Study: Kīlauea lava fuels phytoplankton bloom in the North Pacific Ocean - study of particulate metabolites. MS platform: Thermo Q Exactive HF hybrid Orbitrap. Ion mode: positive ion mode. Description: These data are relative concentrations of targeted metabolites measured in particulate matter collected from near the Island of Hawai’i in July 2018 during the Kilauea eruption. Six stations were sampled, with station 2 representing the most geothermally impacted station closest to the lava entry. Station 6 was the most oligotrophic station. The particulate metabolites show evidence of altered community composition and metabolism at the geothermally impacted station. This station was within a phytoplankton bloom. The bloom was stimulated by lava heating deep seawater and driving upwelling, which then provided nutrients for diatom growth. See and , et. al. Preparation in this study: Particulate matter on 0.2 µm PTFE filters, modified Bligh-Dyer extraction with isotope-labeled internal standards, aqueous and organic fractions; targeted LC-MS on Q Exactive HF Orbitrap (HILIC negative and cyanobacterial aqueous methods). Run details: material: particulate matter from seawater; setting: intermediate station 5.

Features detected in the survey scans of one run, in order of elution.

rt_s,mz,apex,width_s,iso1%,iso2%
143,100.0332,5.4e4,89,-,-
143,135.9701,4.1e4,105,-,-
143,179.0863,9.1e4,3,-,-
144,197.0969,2.7e5,4,19,-
144,151.0914,2.6e5,4,18,-
144,142.1227,8.6e4,3,-,-
144,172.9955,3.9e4,4,-,-
144,152.0959,3.7e4,4,-,-
144,226.8908,3.5e4,61,-,-
144,160.1332,1.2e5,3,-,-
144,150.0850,4.0e4,3,-,-
146,99.0141,8.5e4,3,-,-
146,295.1652,3.8e4,3,-,-
146,172.9962,4.7e4,7,-,-
147,154.9669,4.2e4,81,-,-
148,190.0723,1.4e5,5,-,-
148,94.5464,1.4e5,4,-,-
148,265.1546,6.3e4,4,-,-
149,141.9835,9.3e4,3,-,-
149,171.1009,3.8e4,4,-,-
149,99.0141,7.4e4,3,-,-
149,181.1222,3.8e4,106,-,-
150,214.1152,5.0e4,9,-,-
150,111.5222,7.7e4,23,-,-
150,158.1539,3.9e4,35,-,-
150,217.1071,3.4e4,4,-,-
151,124.0413,3.2e5,9,-,-
151,303.8837,1.9e5,167,-,-
151,200.9723,1.7e5,174,-,-
151,100.0141,3.6e4,7,-,-
151,111.0205,7.3e5,44,-,-
151,149.0233,3.6e5,68,-,-
151,125.9643,7.3e4,108,-,-
151,298.0420,3.8e4,78,-,-
151,171.1007,3.8e4,6,-,-
152,216.0953,1.5e5,28,-,-
152,141.9835,1.2e5,6,-,-
152,149.9560,4.2e4,35,-,-
152,178.9907,1.1e5,134,-,-
152,152.0566,1.2e5,5,-,-
